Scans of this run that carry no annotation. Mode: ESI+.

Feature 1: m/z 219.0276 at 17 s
84.0765 <0.04>
87.9739 <0.03>
103.1225 <0.04>
104.0715 <0.03>
104.1038 <0.08>
115.0346 <0.04>
116.0435 <0.05>
125.9076 <0.03>
130.0858 <0.05>
130.9761 <0.04>
147.1098 <0.08>
148.1164 <0.04>
149.9815 <0.04>
159.0451 <0.04>
173.1331 <0.04>
177.0638 <0.10>
178.0008 <0.05>
203.0388 <0.09>
204.0885 <0.04>
204.1375 <0.03>
219.0283 <1.00>

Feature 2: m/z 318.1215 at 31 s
86.0923 <0.09>
116.0731 <0.05>
117.0748 <0.04>
118.0900 <0.11>
130.0832 <0.06>
132.1028 <0.11>
134.0931 <0.04>
136.0763 <0.18>
137.0464 <1.00>
138.0501 <0.06>
143.1218 <0.08>
147.0428 <0.04>
148.0618 <0.05>
153.0409 <0.06>
154.0741 <0.05>
155.0847 <0.05>
157.0683 <0.05>
165.0566 <0.25>
167.0491 <0.04>
168.0319 <0.05>
182.0769 <0.25>
183.0844 <0.16>
183.1294 <0.06>
189.1261 <0.10>
190.1238 <0.06>
241.0755 <0.07>
267.0814 <0.06>
271.0993 <0.05>
272.1443 <0.04>
280.1512 <0.08>
289.1229 <0.05>
299.1693 <0.05>
316.1143 <0.08>
316.1407 <0.18>
316.1893 <0.06>
316.2815 <0.05>

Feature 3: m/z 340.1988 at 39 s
86.0955 <0.15>
109.0982 <0.06>
126.0540 <0.05>
129.1051 <0.07>
131.8962 <0.05>
131.9778 <0.05>
132.1003 <1.00>
136.0787 <0.06>
137.0805 <0.08>
139.0245 <0.05>
144.0854 <0.07>
150.0564 <0.07>
159.0718 <0.07>
164.9827 <0.05>
167.1466 <0.09>
171.0487 <0.05>
175.1218 <0.05>
199.1103 <0.17>
209.1350 <0.06>
223.2067 <0.07>
233.0884 <0.05>
235.1135 <0.06>
240.0180 <0.05>
247.2391 <0.06>
271.1450 <0.06>
289.0567 <0.07>
293.2754 <0.07>
311.1940 <0.08>
313.1135 <0.06>
314.2155 <0.07>
319.1622 <0.07>
323.1801 <0.07>
324.6742 <0.07>
336.2212 <0.07>
337.1721 <0.08>
338.2000 <0.05>

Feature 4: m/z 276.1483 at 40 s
83.0585 <0.09>
86.0941 <0.20>
87.0187 <0.09>
88.0379 <0.24>
93.8598 <0.12>
97.0311 <0.11>
113.0668 <0.11>
123.1006 <0.16>
131.0841 <0.12>
132.1031 <0.19>
140.0712 <0.11>
143.1199 <0.10>
144.1042 <0.23>
159.0107 <0.11>
159.0315 <0.28>
159.0805 <0.14>
167.0877 <0.19>
170.0673 <0.14>
171.1156 <0.11>
173.0511 <0.11>
174.1322 <0.11>
188.1110 <0.10>
208.0553 <0.14>
211.0126 <0.11>
215.1826 <0.12>
230.1380 <0.29>
246.1430 <0.15>
248.1455 <0.10>
250.0329 <0.11>
258.1360 <0.32>
258.2552 <0.23>
259.1305 <0.10>
260.1499 <0.13>
261.0974 <0.11>
270.9674 <0.12>
276.1451 <1.00>

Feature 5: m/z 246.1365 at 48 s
79.0523 <0.13>
84.0778 <0.13>
86.0941 <0.16>
98.0312 <0.11>
98.9745 <0.10>
119.0946 <0.17>
128.0929 <0.14>
129.0687 <0.18>
129.1054 <0.13>
131.0600 <0.40>
132.0038 <0.10>
135.1184 <0.12>
142.1305 <0.14>
143.1171 <0.11>
144.0690 <0.10>
149.0684 <0.09>
157.0945 <0.09>
158.0888 <0.10>
167.0671 <0.11>
174.0570 <0.09>
177.9991 <0.10>
182.1185 <0.16>
183.1191 <0.26>
187.0494 <0.09>
190.0719 <0.12>
195.0143 <0.16>
199.1170 <0.10>
200.1276 <1.00>
206.9976 <0.11>
216.1145 <0.12>
220.9875 <0.12>
221.1379 <0.13>
222.9925 <0.15>
227.0693 <0.10>
228.1211 <0.26>
230.0991 <0.11>

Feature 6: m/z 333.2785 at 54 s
103.0398 <0.04>
109.1041 <0.06>
120.0801 <0.77>
121.0838 <0.10>
129.1009 <0.06>
131.0503 <0.05>
148.0605 <0.03>
149.0179 <0.04>
151.1024 <0.06>
166.0869 <1.00>
167.0917 <0.19>
169.0962 <0.04>
170.0895 <0.04>
181.1115 <0.03>
186.0853 <0.04>
186.1259 <0.06>
187.1330 <0.03>
194.1333 <0.04>
204.1514 <0.04>
205.1187 <0.05>
214.0945 <0.05>
217.0947 <0.04>
231.1788 <0.04>
260.0332 <0.04>
260.0623 <0.05>
261.1228 <0.05>
286.9998 <0.05>
309.1248 <0.04>
310.9091 <0.04>
315.1911 <0.05>
316.1570 <0.04>
331.1572 <0.12>
331.2197 <0.11>
331.2650 <0.45>
331.6740 <0.04>
333.2762 <0.35>

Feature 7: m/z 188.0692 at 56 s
86.0946 <0.30>
102.0335 <0.04>
102.9678 <0.08>
118.9681 <0.09>
126.0514 <0.05>
130.1068 <0.08>
141.0717 <0.15>
142.1187 <0.09>
146.0262 <0.09>
147.1158 <0.19>
159.0108 <0.10>
159.9680 <0.09>
171.1081 <0.05>
175.1208 <0.11>
185.0120 <0.06>
188.0677 <1.00>

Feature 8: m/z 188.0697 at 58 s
84.0825 <0.08>
84.9560 <0.03>
86.0966 <0.07>
105.0690 <0.06>
118.9397 <0.05>
121.9671 <0.04>
140.0022 <0.04>
143.1160 <0.04>
146.9604 <0.04>
165.0271 <0.05>
165.1090 <0.04>
179.1196 <0.05>
186.1268 <0.04>
188.0701 <1.00>

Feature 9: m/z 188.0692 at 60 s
84.9586 <0.04>
86.0953 <0.41>
102.9710 <0.11>
111.0401 <0.06>
117.9558 <0.08>
117.9916 <0.08>
123.0646 <0.08>
126.0491 <0.07>
129.0513 <0.11>
145.9595 <0.07>
146.0093 <0.07>
146.9823 <0.07>
147.1226 <0.19>
153.0636 <0.09>
159.9668 <0.12>
160.0110 <0.06>
169.0654 <0.10>
171.0194 <0.07>
188.0721 <1.00>

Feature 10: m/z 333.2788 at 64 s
120.0808 <0.50>
121.0830 <0.06>
166.0864 <1.00>
167.0896 <0.17>
217.0832 <0.04>
331.2632 <0.11>
333.2814 <0.14>

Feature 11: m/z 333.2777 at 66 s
120.0807 <0.60>
121.0834 <0.06>
166.0868 <1.00>
167.0898 <0.14>
331.2586 <0.08>
333.2750 <0.13>

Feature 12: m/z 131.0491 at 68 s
84.9588 <0.11>
86.0949 <0.20>
103.0534 <1.00>
104.0562 <0.09>
106.9602 <0.05>
107.0081 <0.07>
116.9919 <0.04>
131.0488 <0.46>

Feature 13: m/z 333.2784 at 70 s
120.0806 <0.82>
121.0834 <0.10>
131.0486 <0.04>
149.0593 <0.05>
166.0865 <1.00>
167.0896 <0.23>
217.0822 <0.04>
331.1674 <0.03>
331.2621 <0.12>
333.2779 <0.10>

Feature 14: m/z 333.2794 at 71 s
120.0808 <0.52>
121.0847 <0.07>
149.0578 <0.03>
166.0873 <1.00>
167.0903 <0.13>
331.2619 <0.08>
333.2797 <0.11>

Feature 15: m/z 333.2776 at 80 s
84.0842 <0.07>
85.0991 <0.09>
86.0983 <0.07>
93.0684 <0.06>
114.0920 <0.06>
120.0814 <0.75>
121.0865 <0.15>
121.1042 <0.06>
124.1190 <0.06>
131.0825 <0.07>
157.0629 <0.06>
161.1001 <0.07>
166.0883 <0.84>
176.0404 <0.06>
176.1082 <0.08>
178.0539 <0.06>
187.1292 <0.08>
189.0861 <0.09>
195.0284 <0.06>
203.0980 <0.09>
205.0633 <0.06>
215.1887 <0.10>
242.0323 <0.06>
242.9979 <0.06>
275.0616 <0.07>
293.1375 <0.10>
296.0037 <0.09>
307.0874 <0.07>
314.2809 <0.10>
315.1018 <0.06>
330.6824 <0.07>
331.1065 <0.06>
331.1888 <0.12>
331.2220 <0.14>
331.2587 <1.00>
333.2764 <0.89>

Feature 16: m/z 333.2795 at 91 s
83.0855 <0.10>
107.0802 <0.04>
111.1212 <0.07>
112.0886 <0.05>
115.0480 <0.08>
136.0812 <0.06>
147.1202 <0.16>
148.0636 <0.07>
153.0176 <0.05>
157.0636 <0.05>
158.0579 <0.05>
159.1147 <0.07>
170.0624 <0.06>
187.1093 <0.04>
189.1186 <0.06>
190.0982 <0.05>
191.0593 <0.05>
202.0808 <0.09>
203.1350 <0.05>
221.1079 <0.06>
239.0261 <0.06>
247.2545 <0.05>
257.0869 <0.07>
262.1034 <0.06>
263.0833 <0.04>
263.1411 <0.06>
265.1285 <0.04>
287.2350 <0.08>
313.0464 <0.05>
316.2528 <0.07>
318.0945 <0.05>
323.1524 <0.04>
329.2022 <0.05>
331.1993 <0.07>
331.2627 <1.00>
333.2755 <0.68>

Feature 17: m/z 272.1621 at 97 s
84.0428 <0.16>
84.0791 <0.06>
86.0949 <0.10>
101.0732 <0.06>
110.0596 <0.06>
120.0806 <0.09>
124.0212 <0.07>
127.0840 <0.28>
130.0863 <0.12>
135.0699 <0.06>
140.0664 <0.06>
146.0297 <0.07>
147.1152 <0.10>
151.0491 <0.06>
155.0063 <0.06>
155.0826 <0.65>
156.0788 <0.08>
161.9687 <0.05>
171.1470 <0.05>
173.0937 <0.26>
175.1207 <0.28>
181.0661 <0.06>
182.0810 <0.06>
186.0755 <0.10>
187.1117 <0.06>
195.0741 <0.09>
197.1735 <0.06>
208.1401 <0.06>
210.0809 <0.07>
210.1331 <0.06>
215.1443 <0.59>
216.1463 <0.09>
252.1449 <0.06>
264.1554 <0.42>
265.8878 <0.06>
272.1639 <1.00>

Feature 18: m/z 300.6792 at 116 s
86.0945 <0.10>
100.0762 <0.04>
101.0686 <0.05>
110.0690 <0.05>
116.0698 <0.07>
120.0796 <0.04>
129.1030 <0.06>
130.0907 <0.05>
136.0581 <0.10>
137.0623 <0.05>
143.1179 <0.17>
147.1103 <0.08>
155.0797 <0.04>
157.1005 <0.05>
158.0933 <0.08>
171.1106 <0.11>
173.0948 <0.04>
175.1198 <0.07>
185.1692 <0.04>
187.1091 <0.48>
199.1072 <0.12>
211.1452 <0.08>
213.1581 <0.08>
215.1179 <0.05>
216.1032 <0.06>
229.1197 <0.05>
232.1387 <0.07>
236.1030 <0.04>
248.1288 <0.04>
250.1553 <0.74>
256.1178 <0.04>
271.1823 <0.04>
298.6768 <0.04>
299.0976 <0.09>
299.1343 <0.10>
300.6790 <1.00>

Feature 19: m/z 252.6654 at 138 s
84.0784 <0.24>
85.9906 <0.12>
86.0957 <0.74>
110.0694 <0.25>
120.0805 <1.00>
121.0820 <0.23>
129.0983 <0.34>
130.0683 <0.10>
130.0869 <0.47>
132.0796 <0.11>
147.1129 <0.34>
157.1315 <0.11>
160.0935 <0.12>
179.9719 <0.14>
181.0831 <0.11>
187.1472 <0.19>
193.1351 <0.24>
197.1202 <0.14>
199.1086 <0.11>
201.1236 <0.13>
206.1154 <0.43>
217.1342 <0.22>
219.1524 <0.11>
233.1666 <0.19>
234.1032 <0.11>
240.1276 <0.13>
243.2188 <0.11>
249.1316 <0.17>
251.1076 <0.17>

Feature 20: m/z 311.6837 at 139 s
84.0791 <0.03>
86.0956 <0.17>
97.1031 <0.04>
113.0716 <0.04>
116.0704 <0.05>
120.0801 <1.00>
121.0849 <0.06>
129.1022 <0.13>
130.0861 <0.16>
131.0817 <0.31>
136.0740 <0.07>
141.0648 <0.04>
145.0618 <0.10>
147.1131 <0.30>
159.0766 <0.42>
160.0784 <0.04>
175.1183 <0.05>
177.1029 <0.09>
198.0890 <0.03>
205.0970 <0.17>
232.1426 <0.05>
247.2424 <0.07>
260.1986 <0.10>
265.2550 <0.09>
276.1664 <0.10>
292.1274 <0.08>
302.6798 <0.15>
303.1773 <0.12>
310.1808 <0.04>
311.6840 <0.73>

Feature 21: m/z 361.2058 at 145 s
86.0947 <0.12>
101.0696 <0.04>
120.0806 <0.34>
158.0949 <0.09>
175.1197 <0.06>
176.1089 <0.07>
177.1029 <0.04>
205.0988 <0.04>
215.1156 <0.08>
221.1298 <1.00>
222.1325 <0.11>
229.1193 <0.05>
232.1419 <0.08>
243.1341 <0.06>
249.1245 <0.39>
250.1270 <0.05>
306.1457 <0.04>
310.6826 <0.11>
311.1824 <0.06>
328.1995 <0.04>
345.2267 <0.08>
352.2013 <0.06>
361.2047 <0.57>

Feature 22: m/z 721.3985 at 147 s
120.0820 <0.02>
136.0762 <0.03>
157.1321 <0.02>
159.0899 <0.02>
175.1195 <0.05>
215.1174 <0.02>
221.1306 <0.15>
243.0855 <0.02>
245.0999 <0.03>
249.1274 <0.07>
262.1229 <0.03>
271.1921 <0.02>
276.1374 <0.02>
296.1182 <0.03>
296.1588 <0.03>
299.1292 <0.03>
306.1475 <0.11>
314.1726 <0.04>
350.1838 <0.02>
352.1891 <0.02>
377.1509 <0.03>
377.1800 <0.05>
392.2181 <0.02>
403.1102 <0.03>
411.2089 <0.02>
462.2582 <0.03>
495.2444 <0.02>
501.2158 <0.02>
517.8293 <0.02>
608.2958 <0.02>
642.2322 <0.02>
687.3534 <0.03>
709.3099 <0.02>
718.3604 <0.07>
719.3493 <0.06>
721.4002 <1.00>

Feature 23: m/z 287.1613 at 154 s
79.0515 <0.11>
84.0822 <0.17>
85.0381 <0.27>
86.0942 <0.32>
90.0492 <0.11>
118.0875 <0.21>
125.0336 <0.12>
129.1040 <0.24>
130.0871 <0.12>
132.9942 <0.11>
136.0757 <0.27>
143.1194 <0.12>
147.0843 <0.11>
175.1157 <0.13>
193.0944 <0.12>
193.1270 <0.11>
212.1230 <0.12>
212.1570 <0.10>
221.1041 <0.19>
224.1636 <0.19>
227.1357 <0.10>
229.1612 <0.15>
230.7837 <0.15>
254.1394 <0.11>
257.2453 <0.26>
262.1115 <0.11>
267.1584 <0.10>
277.1013 <0.10>
277.7046 <0.11>
278.2093 <0.14>
285.2763 <0.40>
287.1643 <1.00>

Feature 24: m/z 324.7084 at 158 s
84.0786 <0.41>
86.0954 <1.00>
110.0743 <0.21>
116.0735 <0.18>
119.0503 <0.12>
120.0799 <0.76>
121.0852 <0.13>
129.1013 <0.33>
132.0972 <0.13>
136.0785 <0.15>
147.1139 <0.36>
159.0925 <0.25>
161.1382 <0.12>
166.1010 <0.15>
181.1345 <0.12>
186.1222 <0.13>
187.1102 <0.12>
192.0646 <0.40>
199.1826 <0.68>
200.1066 <0.12>
204.1371 <0.34>
207.0898 <0.15>
217.1367 <0.15>
229.1628 <0.13>
243.2058 <0.12>
260.2007 <0.22>
263.0741 <0.13>
277.1595 <0.14>
280.1501 <0.20>
302.1742 <0.17>
314.6852 <0.24>
316.1488 <0.13>
318.6836 <0.12>
323.1484 <0.13>
323.1927 <0.29>
324.7067 <0.50>

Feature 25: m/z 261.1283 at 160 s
86.0044 <0.05>
86.0953 <0.07>
91.0538 <0.05>
98.9797 <0.07>
102.0312 <0.11>
110.0948 <0.04>
113.0572 <0.04>
114.0933 <0.08>
120.0807 <0.10>
121.0875 <0.04>
131.0047 <0.10>
132.1033 <0.05>
136.0832 <0.05>
138.0552 <0.07>
141.1228 <0.05>
148.0792 <0.04>
158.1197 <0.12>
159.1178 <0.04>
167.1537 <0.04>
171.1055 <0.05>
172.0811 <0.07>
177.0073 <0.07>
187.0746 <0.06>
189.0845 <0.05>
193.1131 <0.06>
203.0792 <0.05>
212.1434 <0.05>
215.1227 <0.13>
217.1378 <0.06>
223.0529 <0.04>
225.1584 <0.04>
230.1212 <0.05>
259.1945 <0.05>
261.1297 <1.00>

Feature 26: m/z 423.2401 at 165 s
86.0944 <1.00>
116.0723 <0.10>
120.0645 <0.70>
129.1026 <0.22>
136.0743 <0.15>
143.1166 <0.24>
147.1115 <0.12>
159.0927 <0.10>
186.0880 <0.11>
197.1297 <0.10>
199.1839 <0.10>
213.1233 <0.17>
215.1404 <0.24>
227.1760 <0.18>
233.1504 <0.25>
241.1298 <0.14>
274.1288 <0.09>
286.1545 <0.15>
307.1687 <0.14>
307.6804 <0.09>
310.2136 <0.15>
312.1684 <0.10>
329.1891 <0.08>
363.7141 <0.27>
401.1802 <0.40>
414.2378 <0.38>
414.7346 <0.17>
415.2286 <0.11>
421.2109 <0.19>
421.2637 <0.19>
421.7266 <0.17>
423.2342 <0.52>

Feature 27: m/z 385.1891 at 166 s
84.0794 <0.16>
86.0951 <0.57>
110.0689 <0.09>
116.0724 <0.09>
120.0798 <0.25>
123.0551 <0.40>
127.0852 <0.15>
129.1045 <0.18>
136.0746 <0.32>
147.0406 <0.09>
147.1124 <0.11>
151.9881 <0.17>
155.0822 <0.39>
175.1256 <0.11>
198.1563 <0.09>
201.1227 <0.12>
213.1676 <0.10>
215.1644 <0.13>
227.1095 <0.09>
240.1694 <0.11>
258.1329 <0.09>
263.1362 <0.39>
264.1436 <0.11>
268.1714 <0.12>
296.1521 <0.09>
306.1441 <0.11>
337.1537 <0.24>
362.2130 <0.09>
371.1999 <0.10>
373.7159 <0.13>
376.8761 <0.12>
382.8698 <0.23>
383.1683 <0.10>
383.2132 <0.44>
383.6823 <0.09>
385.1918 <1.00>

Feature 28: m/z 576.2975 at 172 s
86.0971 <0.15>
120.0830 <0.08>
136.0761 <0.08>
140.0812 <0.04>
155.1153 <0.05>
159.1136 <0.05>
169.1030 <0.05>
173.1302 <0.12>
175.1199 <0.09>
187.1069 <0.07>
213.1194 <0.06>
215.1391 <0.14>
227.1339 <0.05>
231.1020 <0.04>
276.1687 <0.04>
282.1867 <0.11>
284.1547 <0.04>
318.1560 <0.05>
350.1351 <0.04>
431.2306 <0.07>
442.2759 <0.05>
444.7519 <0.04>
447.2343 <0.06>
459.7149 <0.04>
476.2249 <0.04>
476.3104 <0.05>
482.2457 <0.04>
483.2439 <0.09>
558.2716 <0.05>
561.2750 <0.06>
568.2789 <0.05>
573.3197 <0.17>
573.7914 <0.09>
574.2946 <0.16>
574.3417 <0.11>
576.2944 <1.00>

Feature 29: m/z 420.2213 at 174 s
84.0423 <0.08>
84.0788 <0.08>
86.0954 <0.15>
110.0708 <0.09>
119.0517 <0.04>
120.0800 <0.20>
127.0891 <0.04>
129.1022 <0.12>
130.0858 <0.11>
132.0828 <0.05>
136.0742 <0.11>
147.1113 <0.08>
158.0912 <0.05>
159.0888 <0.06>
162.0907 <0.09>
173.0900 <0.04>
186.1226 <0.06>
201.1242 <0.04>
215.1387 <0.07>
245.1298 <0.04>
263.1450 <0.07>
273.1254 <0.09>
294.1821 <0.14>
301.1137 <0.04>
302.1215 <0.04>
302.1532 <0.06>
400.2383 <0.04>
411.7020 <0.09>
412.2057 <0.10>
412.7109 <0.05>
414.7240 <0.06>
417.7280 <0.05>
418.1622 <0.04>
418.2380 <0.11>
418.2907 <0.04>
420.2218 <1.00>

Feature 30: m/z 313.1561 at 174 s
83.0835 <0.21>
86.0948 <0.50>
110.0733 <0.14>
111.0799 <0.16>
112.0855 <0.10>
120.0798 <1.00>
121.0832 <0.13>
121.1001 <0.19>
130.0839 <0.11>
131.1006 <0.10>
135.1174 <0.11>
136.1191 <0.10>
139.0517 <0.19>
143.1100 <0.14>
149.0929 <0.12>
149.1292 <0.15>
151.9850 <0.26>
154.0860 <0.12>
166.0842 <0.17>
171.1132 <0.13>
175.1187 <0.12>
177.1688 <0.12>
185.1292 <0.14>
187.1414 <0.15>
196.1142 <0.10>
219.1302 <0.10>
223.2045 <0.10>
247.2396 <0.36>
265.2509 <0.41>
266.2284 <0.10>
280.1643 <0.10>
285.2680 <0.11>
296.1505 <0.11>
311.1577 <0.29>
311.1973 <0.10>
311.2945 <0.38>

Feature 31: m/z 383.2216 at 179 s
86.0947 <0.10>
104.0523 <0.34>
105.0550 <0.03>
110.0680 <0.03>
116.0685 <0.02>
120.0793 <0.15>
126.0915 <0.02>
126.1300 <0.02>
129.1025 <0.06>
130.0861 <0.06>
143.1188 <0.03>
147.1153 <0.10>
149.0741 <0.05>
171.1145 <0.02>
175.1223 <0.03>
199.1810 <0.02>
201.1228 <0.02>
214.1538 <0.05>
217.1380 <0.02>
219.1508 <0.04>
221.1343 <0.02>
233.1661 <0.03>
246.1815 <0.04>
260.1078 <0.12>
261.1065 <0.04>
261.1662 <0.03>
359.2178 <0.06>
365.2300 <0.04>
373.1921 <0.05>
374.7121 <0.10>
375.2131 <0.03>
375.7150 <0.03>
381.1681 <0.04>
381.2108 <0.04>
381.7148 <0.03>
383.2221 <1.00>

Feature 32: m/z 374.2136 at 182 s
84.0427 <0.10>
84.0789 <0.08>
86.0951 <0.59>
110.0696 <0.13>
115.0853 <0.11>
120.0806 <1.00>
132.1013 <0.08>
136.0787 <0.08>
146.0960 <0.28>
158.0931 <0.13>
172.1152 <0.10>
173.0965 <0.09>
176.1206 <0.08>
177.1084 <0.11>
195.0823 <0.08>
203.1204 <0.39>
215.1168 <0.12>
217.1363 <0.14>
229.1574 <0.09>
232.1416 <0.13>
245.1298 <0.17>
247.1454 <0.56>
248.1492 <0.08>
255.1725 <0.09>
275.1435 <0.28>
276.1353 <0.21>
292.1861 <0.10>
310.6794 <0.26>
311.1812 <0.12>
323.6950 <0.11>
345.2282 <0.14>
352.2072 <0.19>
357.2372 <0.09>
372.1446 <0.08>
372.6555 <0.12>
374.2121 <0.95>

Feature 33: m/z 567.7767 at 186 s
86.0939 <0.34>
118.0846 <0.09>
120.0810 <1.00>
121.0855 <0.15>
129.1005 <0.09>
130.0648 <0.10>
136.0761 <0.34>
169.1315 <0.08>
178.1392 <0.09>
183.0952 <0.19>
187.1085 <0.09>
213.1637 <0.13>
215.1058 <0.13>
217.1246 <0.10>
221.1293 <0.11>
225.1708 <0.15>
227.1072 <0.09>
229.1580 <0.18>
235.1182 <0.13>
249.1650 <0.15>
261.1184 <0.10>
265.1539 <0.20>
270.1966 <0.08>
287.2268 <0.10>
296.1761 <0.08>
296.2099 <0.08>
336.1524 <0.08>
385.2213 <0.29>
451.2234 <0.10>
509.2471 <0.20>
509.7417 <0.09>
558.7732 <0.15>
559.7897 <0.10>
565.2563 <0.08>
565.2974 <0.26>
566.2239 <0.14>

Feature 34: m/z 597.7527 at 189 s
86.0952 <0.16>
120.0809 <0.66>
129.1072 <0.15>
136.0755 <0.25>
159.0866 <0.15>
166.0860 <0.14>
173.1296 <0.14>
182.0804 <0.13>
187.1030 <0.10>
215.1439 <0.26>
242.1459 <0.10>
243.1429 <0.09>
244.1283 <0.09>
262.1133 <0.15>
283.1470 <0.20>
322.2090 <0.11>
359.1595 <0.09>
391.1771 <0.09>
399.8574 <0.13>
423.1626 <0.16>
441.2064 <0.10>
454.7477 <0.11>
473.6985 <0.13>
475.2332 <0.11>
513.2742 <0.11>
524.7231 <0.10>
538.7405 <0.10>
547.2361 <0.15>
567.2634 <0.14>
579.2657 <0.13>
590.7635 <0.23>
594.3198 <0.15>
594.3666 <0.09>
595.3104 <0.32>
595.8055 <0.15>
597.7612 <1.00>

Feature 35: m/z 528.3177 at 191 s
84.0785 <0.03>
86.0959 <0.17>
129.1021 <0.07>
136.0729 <0.10>
173.1304 <0.04>
175.1189 <0.06>
183.1528 <0.06>
187.1066 <0.03>
195.0858 <0.07>
197.1324 <0.06>
199.1833 <0.10>
201.1204 <0.04>
213.1634 <0.04>
215.1407 <0.16>
216.1007 <0.04>
216.1423 <0.04>
227.1753 <0.05>
228.1786 <0.04>
229.1573 <0.17>
233.1700 <0.04>
244.0911 <0.04>
251.1419 <0.04>
284.1568 <0.07>
308.1743 <0.05>
314.2081 <0.05>
324.1499 <0.05>
340.1631 <0.03>
342.1609 <0.05>
358.2019 <0.03>
427.2525 <0.04>
455.2502 <0.04>
525.2630 <0.06>
525.7889 <0.04>
526.2768 <0.11>
526.3588 <0.04>
528.3195 <1.00>

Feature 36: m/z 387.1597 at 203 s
86.0984 <0.03>
116.0714 <0.05>
117.0771 <0.03>
120.0819 <0.13>
121.0855 <0.04>
138.0899 <0.04>
162.0943 <0.04>
180.1025 <1.00>
181.1069 <0.11>
182.1109 <0.04>
305.1299 <0.04>
305.1843 <0.20>
306.1886 <0.04>
339.6554 <0.05>
354.6569 <0.08>

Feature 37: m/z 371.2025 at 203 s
86.0954 <0.95>
95.0847 <0.18>
105.0703 <0.10>
125.0712 <0.17>
128.0484 <0.10>
128.0708 <0.08>
130.0642 <0.18>
132.0788 <0.08>
157.1356 <0.72>
158.1319 <0.12>
159.0947 <0.22>
160.1323 <0.09>
168.0821 <0.16>
185.0922 <0.09>
185.1295 <0.46>
187.1088 <1.00>
188.1133 <0.22>
204.1131 <0.08>
221.1414 <0.13>
223.1553 <0.08>
241.1188 <0.10>
242.1160 <0.14>
256.1459 <0.40>
257.1508 <0.13>
270.1384 <0.08>
274.1370 <0.20>
279.1405 <0.15>
284.1373 <0.23>
301.1659 <0.09>
312.6822 <0.08>
316.1560 <0.09>
323.2216 <0.08>
329.2633 <0.09>
351.2141 <0.08>
353.1633 <0.10>
365.8031 <0.08>

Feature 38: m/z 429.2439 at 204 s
86.0952 <0.28>
116.0697 <0.18>
120.0803 <0.32>
121.0841 <0.08>
129.1022 <0.12>
136.0759 <0.51>
147.1155 <0.10>
155.1149 <0.04>
159.0896 <0.05>
173.1290 <1.00>
174.1364 <0.09>
193.1008 <0.04>
201.1245 <0.41>
202.1303 <0.07>
207.1129 <0.06>
215.1419 <0.06>
216.0677 <0.05>
220.1109 <0.05>
223.1098 <0.06>
235.1093 <0.07>
251.1072 <0.04>
260.1943 <0.05>
266.0970 <0.10>
267.1046 <0.06>
284.1068 <0.06>
329.6776 <0.05>
330.1527 <0.05>
331.2017 <0.05>
347.1659 <0.05>
365.1961 <0.04>
380.1607 <0.07>
398.1707 <0.05>
417.2489 <0.04>
421.2387 <0.05>
427.1815 <0.14>
429.2452 <0.49>

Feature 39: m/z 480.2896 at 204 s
86.0954 <0.89>
104.0543 <0.08>
116.0761 <0.07>
120.0823 <0.15>
130.0673 <0.09>
147.1120 <0.08>
155.0812 <0.08>
159.0932 <0.09>
176.1220 <0.08>
185.1656 <0.63>
186.1739 <0.10>
199.1815 <0.19>
200.1391 <0.19>
201.1405 <0.10>
211.1116 <0.07>
213.1603 <0.58>
217.1170 <0.14>
217.1382 <0.08>
227.1778 <0.17>
228.1343 <0.16>
284.1290 <0.11>
287.1559 <0.10>
327.2027 <0.31>
328.1928 <0.07>
357.1961 <0.08>
373.2193 <0.14>
374.7227 <0.11>
412.2891 <0.09>
431.2538 <0.07>
440.2893 <0.17>
471.7818 <0.11>
477.2682 <0.08>
477.3185 <0.09>
477.8013 <0.09>
478.2710 <0.12>
480.2915 <1.00>

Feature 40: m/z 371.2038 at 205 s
86.0940 <0.39>
89.0617 <0.05>
119.0802 <0.05>
125.0701 <0.21>
130.0653 <0.29>
136.0812 <0.04>
147.1154 <0.05>
157.1332 <1.00>
158.1347 <0.13>
159.0935 <0.16>
171.0626 <0.05>
183.1211 <0.05>
185.1295 <0.34>
187.1082 <0.47>
195.1203 <0.05>
221.1271 <0.08>
227.1072 <0.06>
235.1209 <0.07>
241.1585 <0.04>
254.1113 <0.05>
256.0652 <0.05>
256.1482 <0.20>
257.0934 <0.06>
274.1418 <0.12>
279.1407 <0.07>
280.1453 <0.06>
284.1379 <0.32>
285.1472 <0.07>
292.2273 <0.04>
298.1289 <0.05>
312.6815 <0.04>
313.1843 <0.06>
360.1149 <0.05>
361.1980 <0.05>
364.4327 <0.05>
369.2331 <0.06>

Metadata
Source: Mus musculus
MS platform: maXis
Preparation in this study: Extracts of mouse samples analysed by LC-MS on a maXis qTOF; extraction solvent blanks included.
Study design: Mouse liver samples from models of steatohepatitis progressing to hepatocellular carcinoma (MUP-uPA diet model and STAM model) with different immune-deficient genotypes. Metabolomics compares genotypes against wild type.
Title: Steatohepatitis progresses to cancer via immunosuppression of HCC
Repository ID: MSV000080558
